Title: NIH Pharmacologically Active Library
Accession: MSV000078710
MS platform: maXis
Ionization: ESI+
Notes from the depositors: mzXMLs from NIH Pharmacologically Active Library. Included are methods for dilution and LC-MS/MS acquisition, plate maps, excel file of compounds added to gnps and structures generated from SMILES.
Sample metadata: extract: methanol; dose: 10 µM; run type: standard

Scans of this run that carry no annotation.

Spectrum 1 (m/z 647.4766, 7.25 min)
strong (>30%): 93.0646 107.0496 112.1110 129.1247 135.1204 149.1075 155.0542 208.0670 226.1901 226.9541 260.0416 298.0469 301.1301 304.0417 346.3673 367.1299 371.1420 378.2809 379.1756 383.1156 413.3144 430.3098 456.8321 561.3611 607.4658 609.5375 632.7357 645.4702

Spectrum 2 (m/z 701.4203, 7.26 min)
strong (>30%): 101.0651 221.0559 226.9481 227.0230 227.9957 235.1706 257.0685 332.2281 339.1307 356.8201 369.7989 381.9128 468.3770 516.4220 537.3721 559.1246 641.3759 641.9204 645.3425 647.3881 665.5516 666.4094 690.2200 698.9611 699.0762 699.4097 699.7447 699.8868

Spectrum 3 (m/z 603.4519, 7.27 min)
strong (>30%): 107.9721 156.9460 177.1689 179.1054 183.0745 237.2231 273.1794 282.8090 299.1648 309.1716 346.7824 348.1774 348.9205 356.8014 393.0863 428.2482 452.3215 484.3841 518.3734 561.3577 563.3306 563.4487 583.3068 587.4239 600.3252 601.3512 601.4564 601.6084

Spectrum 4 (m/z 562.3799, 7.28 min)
strong (>30%): 559.4144 559.4872 560.4164
medium (5-30%): 111.1196 121.1047 143.8923 149.1197 172.0407 197.0521 282.1433 291.8909 302.2156 338.2115 355.2767 356.1175 364.2650 387.4285 435.1997 463.3057 514.3528 519.3414 521.4139 527.2701 529.8508 550.2842 558.7860 559.5202 560.2878

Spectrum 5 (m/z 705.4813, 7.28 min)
strong (>30%): 117.0910 164.1070 211.1387 229.2868 242.8411 327.0671 398.2645 437.9943 474.6913 495.2659 496.2712 521.5139 551.3251 556.3235 563.3731 577.4094 607.3833 665.5365 702.4266 703.1976 705.4757
medium (5-30%): 253.8906 301.2338 440.1919 450.7821 662.4440 664.4792 671.9494

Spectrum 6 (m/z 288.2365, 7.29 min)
strong (>30%): 272.2004 273.2071
medium (5-30%): 174.0952 174.1258 214.1237 216.1376 230.1533 232.1733 256.1703 257.1389 257.1729 258.1846 259.1887 274.2136
weak (<5%): 111.0860 140.8550 148.1128 162.8855 163.0532 185.1301 198.1264 214.0813 217.1520 229.0157 245.1771 258.1451 263.1626 272.1212

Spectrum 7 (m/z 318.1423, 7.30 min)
strong (>30%): 114.0103 116.0106 141.0220 143.0222
medium (5-30%): 105.0708 107.0526 108.0321 118.0751 118.0989 121.1026 128.0630 131.0474 132.0816 133.0830 133.1039 142.0285 144.0255 145.0862 150.0910 162.1041 173.1258 178.1242 193.0108 202.0508 215.0142 238.0423 260.0555 263.1158

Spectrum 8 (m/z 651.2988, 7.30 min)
strong (>30%): 112.1132 298.0761 367.1297 368.1321 369.1287
medium (5-30%): 112.1415 113.1153 174.0620 176.1320 187.0301 188.2405 257.8223 298.8826 300.0642 300.6952 311.1520 312.1710 313.1683 328.1776 334.1736 367.1957 370.1336 370.1662 446.2468 499.3650 558.6120 647.4819 649.4238

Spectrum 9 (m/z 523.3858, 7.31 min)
strong (>30%): 108.0155 123.1149 130.1581 133.0876 147.0248 161.0769 175.0665 175.1402 243.1483 258.0300 280.2177 310.9028 326.2371 333.2592 334.2227 357.1587 379.1990 384.3087 397.3754 422.3828 434.2536 461.3141 464.3627 481.3490 514.2761 520.3079 521.3066 521.4185

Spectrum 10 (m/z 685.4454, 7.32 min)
strong (>30%): 136.0751 162.9133 171.0630 296.1017 339.3064 351.1394 359.1885 371.0037 497.2940 498.2858 504.4877 505.3329 507.3752 512.1608 532.0193 553.7720 578.5667 587.3509 590.2969 591.2595 606.7689 620.1821 623.7161 636.9425 668.2546 681.2256 683.3103 683.4338

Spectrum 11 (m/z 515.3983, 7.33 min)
strong (>30%): 105.0675 115.0154 143.0197 143.1816 156.9558 163.1420 175.9443 176.1608 181.0843 182.0954 239.2503 249.1306 257.2492 345.3455 362.1920 372.3697 399.0708 418.2367 418.2695 456.1938 464.3150 489.3900 496.3535 496.5974 511.0399 512.4626 513.3146 513.3796

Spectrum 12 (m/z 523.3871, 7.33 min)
strong (>30%): 145.9022 184.8857 186.8475 195.0955 199.0966 203.0845 221.2188 247.2368 266.1329 271.3138 276.8095 308.7025 326.2583 335.2310 362.2010 388.2786 400.3083 401.1409 426.3141 427.3051 466.3672 479.3419 480.2748 481.2741 482.3532 485.2030 520.3958 521.3058

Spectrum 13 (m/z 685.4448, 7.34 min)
strong (>30%): 685.4348
weak (<5%): 97.0696 155.0665 184.8939 215.1191 249.1683 291.0174 310.0573 327.8889 363.2018 410.7811 440.2045 503.3262 515.8068 534.1977 540.3517 541.9769 550.3304 553.3179 568.1444 608.3732 632.4150 645.5710 645.6064 664.2426 664.3401 682.7383 683.4072

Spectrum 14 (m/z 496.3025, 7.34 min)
strong (>30%): 175.2006 177.1078 186.8884 191.1707 199.1444 217.8688 240.3013 243.9992 265.0107 309.1573 318.8024 319.9940 322.2623 324.9583 327.2333 362.2277 374.8010 392.0173 417.2849 441.1192 449.0845 454.8686 456.2492 456.4576 489.5398 493.3096 494.0683 494.5771

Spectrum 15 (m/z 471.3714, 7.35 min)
strong (>30%): 250.0592 306.1222 362.1879
medium (5-30%): 72.0135 147.1140 154.1410 156.0166 173.1466 175.0373 184.8939 189.1699 192.1461 203.8397 204.1012 227.1969 251.0658 274.8990 305.1322 307.1346 328.7256 345.1570 361.7657 363.1943 416.2407 418.2511 446.4019 454.1812 454.3382

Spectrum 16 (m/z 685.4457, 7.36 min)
strong (>30%): 123.0421 133.0877 137.0848 140.0767 157.1007 184.9808 212.1174 223.1385 251.0478 276.3234 284.8242 304.9136 342.1983 382.2204 447.2734 458.1223 496.2602 505.3472 512.6031 517.3409 526.2928 535.2892 552.3126 640.9279 666.8776 668.7188 673.0336 683.4339

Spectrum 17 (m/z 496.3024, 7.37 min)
strong (>30%): 173.1207 184.8914 207.1352 215.7913 219.0959 221.1303 249.9547 257.2315 301.9667 303.1091 307.1279 313.0649 328.2426 331.9309 335.9899 350.8379 362.2850 410.0035 424.2339 455.3873 458.3779 459.9004 468.2696 471.8252 482.5813 489.8840 494.3477

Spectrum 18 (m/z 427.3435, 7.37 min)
strong (>30%): 427.3411
medium (5-30%): 121.0654 124.9525 127.9019 145.0934 164.0689 184.1156 189.0169 217.8897 263.1546 308.1368 325.9066 329.1664 385.2450 390.9664 397.9022 401.3568 408.2121 418.9296 423.3243 424.3118 424.3929 425.2686
weak (<5%): 151.8616 287.0657 314.7187 362.1675 425.0377

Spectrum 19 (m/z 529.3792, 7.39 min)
strong (>30%): 108.0859 109.0959 128.9507 133.0325 151.0753 179.0202 191.1792 201.0112 212.0739 240.1103 241.0951 295.1918 302.1327 305.1604 342.2498 373.2426 405.3700 438.0736 445.4904 483.3521 485.3177 488.7217 518.2739 526.4023 526.4891 527.3206 527.4257 527.8052

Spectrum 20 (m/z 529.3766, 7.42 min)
strong (>30%): 491.3253 529.3699
medium (5-30%): 107.9700 135.0025 139.0773 146.0996 148.9205 162.9058 171.8215 184.8916 185.1079 210.2258 223.9538 244.8395 249.0618 252.2537 266.1462 273.1465 277.1113 289.2853 302.1914 359.2078 459.3754 472.3266 487.3661 508.4882 526.5026 527.2839

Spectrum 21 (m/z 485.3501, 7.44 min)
strong (>30%): 485.3448
medium (5-30%): 115.0732 177.2140 202.1131 212.1376 221.0089 233.2244 241.2001 245.8371 277.1709 305.2020 318.9911 323.1314 336.1357 367.2034 369.2505 372.7927 373.3232 375.7729 386.2425 434.3573 439.3658 452.4232 465.3282 469.2175 469.3339 482.3209 483.3679

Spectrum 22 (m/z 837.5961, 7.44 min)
strong (>30%): 99.0405 174.0856 175.1217 176.1267 194.0518 200.8616 221.0977 229.9382 304.3056 330.8475 333.8227 341.2821 386.7668 417.1918 421.0382 429.8808 467.3052 479.4383 508.6902 524.3904 545.7230 578.8403 582.8984 658.6077 701.4623 730.5225 825.0273 828.9594

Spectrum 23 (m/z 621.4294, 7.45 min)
strong (>30%): 101.0611 147.0852 157.0932 180.9078 204.0758 247.2089 262.8511 265.1049 279.7948 306.8279 331.3038 340.3782 349.3557 353.2539 397.2524 404.2647 429.2991 438.7944 457.2365 465.7362 517.3137 553.3326 575.3548 579.4534 585.5972 588.7947 619.3531 619.4218

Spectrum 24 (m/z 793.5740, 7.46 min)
strong (>30%): 166.0890 175.1297 217.7780 285.0056 333.1975 334.8744 358.1298 360.3290 383.2209 411.8997 416.7611 419.2881 447.2985 504.8237 515.8300 538.7250 570.7239 579.3576 599.3943 602.3996 623.7815 685.4251 735.0913 738.4894 771.1702 774.8168 790.2330 791.4476

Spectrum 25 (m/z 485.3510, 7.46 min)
strong (>30%): 485.3469
medium (5-30%): 123.0862 149.1367 153.9238 170.1456 175.1455 212.9530 215.1397 219.1724 225.1080 230.0620 254.1508 283.0166 283.2611 301.2373 326.8126 341.2490 355.2393 367.2988 370.2953 371.1499 385.2769 453.3550 465.3178 466.4280 482.9616 483.3510

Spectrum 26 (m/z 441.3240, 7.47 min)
strong (>30%): 114.0932 120.9252 129.9969 133.0899 162.9059 174.0042 174.9928 183.8267 207.1380 213.0023 232.2225 281.1514 305.2646 339.0906 352.6779 376.2052 383.4508 385.2379 399.2622 434.5150
medium (5-30%): 115.0284 284.8275 353.6693 382.2475 399.7754 403.2289 428.1165 438.4193

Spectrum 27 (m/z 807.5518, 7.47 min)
strong (>30%): 107.9659 129.9879 162.8805 184.8887 202.9742 244.8364 252.8706 318.1279 329.8238 332.1629 371.3033 404.1437 458.2755 477.2967 519.2620 525.3525 530.4283 536.8051 554.3490 573.3992 648.2800 665.3466 668.8010 670.4388 762.5416 779.2663 788.6058 790.1491

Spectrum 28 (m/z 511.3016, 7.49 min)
strong (>30%): 275.1206 511.2949
medium (5-30%): 150.9678 155.0123 181.1275 202.7816 203.1785 213.1245 217.1912 226.1575 229.1562 247.1653 259.1280 261.1889 275.0888 277.1215 282.8461 294.1636 294.8843 310.1771 319.7953 345.2242 371.1655 375.2565 473.1492 482.2799 509.3642 509.4021

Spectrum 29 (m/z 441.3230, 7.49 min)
strong (>30%): 107.0848 127.0683 137.1268 150.0960 173.1286 178.1320 181.1570 184.8861 190.9372 196.0366 201.0367 202.0878 227.0593 241.0273 244.2111 251.0511 291.0825 297.2335 299.8574 342.2316 342.2611 352.7120 385.2304 395.2718 401.3012 406.4409 426.1342
medium (5-30%): 290.7464

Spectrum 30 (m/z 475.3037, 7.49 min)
strong (>30%): 251.0471 363.1711
medium (5-30%): 102.0922 131.0840 134.9771 147.0804 150.0594 153.0732 177.1161 193.1852 203.1785 210.0644 210.7717 211.9726 215.0290 246.0995 252.0468 269.0611 279.1262 284.2939 307.0200 307.1098 308.1084 325.1181 364.1765 365.1852 421.1611 472.4741

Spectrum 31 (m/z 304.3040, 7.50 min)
strong (>30%): 212.2376 286.2150 302.2470
medium (5-30%): 91.0602 102.0480 103.0557 104.9107 119.0765 123.1172 161.0872 168.0855 182.8863 214.2504 229.1484 231.1563 232.2136 233.1517 246.1776 247.1153 258.1422 258.1818 267.7235 272.2058 284.2302 287.2214 288.2169 288.2473 301.9876

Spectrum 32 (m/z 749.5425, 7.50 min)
strong (>30%): 385.2370 386.2419 749.5410
medium (5-30%): 175.9605 233.2155 238.9031 255.1387 257.0976 264.1630 307.0827 342.7694 350.8418 363.1570 419.2843 435.9312 445.0245 451.2939 468.7954 515.3062 525.3666 562.6227 621.3437 676.1096 694.5851 709.3815 710.3997 730.8082 744.3482

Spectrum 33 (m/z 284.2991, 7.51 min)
strong (>30%): 95.0877 102.1003 116.1071 119.9664 130.1218 146.0251 154.0622 155.0718 156.1368 172.1140 173.0317 184.1118 185.1081 186.1955 196.1035 197.1305 198.1203 199.0942 200.1290 200.2022 206.0939 220.8671 224.1238 226.1485 259.0799 268.2154 271.1308 282.2195

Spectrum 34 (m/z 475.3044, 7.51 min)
strong (>30%): 251.0465 307.1067 363.1704
medium (5-30%): 153.8301 240.1351 252.0505 269.0831 308.1101 364.1744 365.1779 473.4436
weak (<5%): 53.0546 114.0975 139.0211 147.1141 148.1226 152.0677 153.0656 175.0087 184.0481 218.1866 227.8938 238.1438 252.1016 279.7950 309.1054 365.2383 473.3698

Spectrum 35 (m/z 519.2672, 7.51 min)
strong (>30%): 157.0779 180.0924 251.1398 281.0648 307.1245 309.2769 344.1673 400.1418 479.2600 517.3659 517.4105
medium (5-30%): 44.9502 196.0784 211.9610 251.0514 254.1160 286.1224 308.1019 354.2986 381.2017 386.2271 393.1734 397.4391 437.2452 446.3059 492.7914 502.1846 505.2220

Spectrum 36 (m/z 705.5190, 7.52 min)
strong (>30%): 705.5132
medium (5-30%): 113.0540 153.8745 161.0139 223.1505 247.1215 263.0610 290.2307 305.0909 330.1277 331.9818 364.1779 381.7421 383.1472 385.2342 387.2525 484.6605 519.2512 551.3076 552.3217 607.3998 646.4371 650.5018 661.3692 670.4340 702.4268 702.9290 703.4462

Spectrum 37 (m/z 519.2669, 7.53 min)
strong (>30%): 519.2595
medium (5-30%): 251.0459 258.0139 479.2693 480.2720 503.2233 504.2299
weak (<5%): 113.0983 133.1128 155.0542 178.8230 231.1378 252.1429 278.3117 283.2809 346.1709 363.1260 365.1845 375.0284 401.2089 407.2431 411.2210 420.0991 473.2524 477.4659 479.3682 481.2751 517.3652

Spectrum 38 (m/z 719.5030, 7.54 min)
strong (>30%): 58.0281 117.0902 143.9925 176.1398 206.1393 260.9248 295.1881 305.1322 323.1455 327.3954 346.7822 366.2388 387.1658 439.1846 455.1914 456.2026 497.2809 506.6673 513.3554 519.2604 520.2539 520.2844 551.3503 611.4109 611.8638 622.5935 664.9098 717.6792

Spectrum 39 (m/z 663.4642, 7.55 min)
strong (>30%): 439.1984 495.2699 551.3257 661.4856 663.4650
medium (5-30%): 135.1134 147.0826 187.1143 220.1752 242.8503 249.1684 288.2029 327.0825 328.0746 331.1768 383.1434 437.8149 441.2740 452.1900 471.4184 474.1404 496.2615 497.2724 519.2620 520.2546 549.6678 552.3434 607.3864

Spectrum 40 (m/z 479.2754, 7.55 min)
strong (>30%): 119.9423 251.0450 252.0529 307.1076 308.1118 364.1738
medium (5-30%): 84.0201 87.0888 91.0994 102.9324 115.1244 135.0949 147.1191 158.9720 167.0830 173.0943 218.9985 232.1131 249.2218 253.0477 269.1775 356.1662 363.1616 380.1605 388.2122 403.1088 434.2782 460.1134

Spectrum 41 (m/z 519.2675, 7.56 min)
strong (>30%): 479.2649 519.2609
medium (5-30%): 120.0840 133.0669 165.0900 249.7814 251.0381 251.1356 252.0427 256.1057 280.0710 289.0920 305.7549 307.1103 309.1924 378.9585 410.4666 429.9837 431.2764 477.2180 480.2685 480.3405 481.2876 503.2248 506.8242 516.4457 517.3638 517.3980

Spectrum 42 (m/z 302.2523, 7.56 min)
strong (>30%): 286.2151 287.2271 302.2482
medium (5-30%): 91.0557 94.0657 113.0602 131.0861 160.1033 174.0926 183.1041 212.2342 214.1190 214.1656 217.0823 217.1498 230.0528 230.1543 235.8455 245.1808 259.1949 272.1987 273.2022 277.1728 284.7904 288.2239 300.2569
weak (<5%): 146.0957 202.1243

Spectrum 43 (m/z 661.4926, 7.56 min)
strong (>30%): 383.1392 440.1928 495.2691 497.2746 519.2601 520.2590
medium (5-30%): 148.1151 186.0959 213.1649 251.0318 275.1103 288.1353 344.7800 383.1973 385.3548 389.3856 425.1932 448.2837 502.2063 509.1299 521.2700 549.2620 598.7751 607.3848 618.3647 641.5169 659.1028 659.4299

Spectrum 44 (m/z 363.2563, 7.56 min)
strong (>30%): 149.0243
medium (5-30%): 106.0634 109.0938 120.0818 123.1148 132.9911 150.0311 162.9108 181.1246 183.1202 190.0387 196.1060 199.1052 204.0643 250.1370 283.1671 286.1658 287.7976 290.1083 290.7596 295.1745 334.9725 361.1982 363.2550

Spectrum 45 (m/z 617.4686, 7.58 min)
strong (>30%): 144.0906 157.1181 183.0907 184.9888 201.1578 229.1301 242.9590 267.0984 269.1025 297.2641 309.1086 318.1989 318.8169 325.8058 333.0630 389.8729 394.2354 394.3223 417.4154 463.0812 497.2813 497.3478 498.2719 568.1733 574.4242 615.2954 615.3867 615.8831

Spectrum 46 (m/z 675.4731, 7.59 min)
strong (>30%): 97.0677 150.0934 184.8832 202.9571 251.0350 296.9245 296.9554 307.0964 325.2062 327.0716 341.1791 364.0940 371.7367 383.1385 439.1905 447.8374 461.1345 495.2538 511.2970 518.1469 523.3062 535.2613 547.3748 628.4677 637.5209 640.4138 653.5098 672.4706

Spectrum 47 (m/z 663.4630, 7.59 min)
strong (>30%): 327.0767 383.1393 439.1957 495.2677 496.2719 497.2901 519.2648 551.3224 552.3483 608.3914 661.4744
medium (5-30%): 147.1189 226.1872 231.9617 247.1432 251.0382 301.1544 328.0874 440.1865 468.3771 472.8068 497.3833 503.2195 525.2064 553.3372 607.4022 655.6179 663.4535

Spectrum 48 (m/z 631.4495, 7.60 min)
strong (>30%): 117.0866 137.1219 157.1729 158.0953 184.8944 197.0827 266.9909 282.0462 285.0188 286.0176 296.1464 306.1692 381.7455 384.3397 407.2311 437.0948 497.1434 519.2855 520.2761 573.1605 582.8691 585.4404 586.4255 605.7401 616.0457 629.0828 629.4282 629.8552

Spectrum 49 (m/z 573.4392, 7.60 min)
strong (>30%): 101.0551 109.1104 154.0867 184.8891 214.1394 291.8669 292.8062 306.8626 321.2664 330.1526 350.3568 360.2985 373.2153 402.1064 428.7588 456.7980 459.1821 494.1702 497.2766 517.3903 517.4446 528.3992 539.7275 554.4329 566.5233 570.4382 571.3655 571.4598

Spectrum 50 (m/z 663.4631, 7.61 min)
strong (>30%): 383.1396 439.2087 495.2623
medium (5-30%): 111.1258 124.0020 184.8940 199.0630 218.9307 251.0381 260.1988 269.1219 309.2795 311.2818 351.8224 354.1745 358.8568 384.1407 490.8752 496.2530 497.2645 497.2965 505.3601 519.2365 551.3263 552.3224 607.3865 659.1846 661.4780

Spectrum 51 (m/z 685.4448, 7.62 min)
strong (>30%): 102.0639 177.1132 184.8886 216.1216 219.2577 223.0373 230.7597 275.0938 283.2542 290.1694 312.1040 317.1381 322.6985 344.0155 359.2566 397.2760 459.1747 519.2639 545.3694 611.3914 625.7461 657.3821 661.1329 681.4509 681.6436 683.0871 683.7687 683.9352
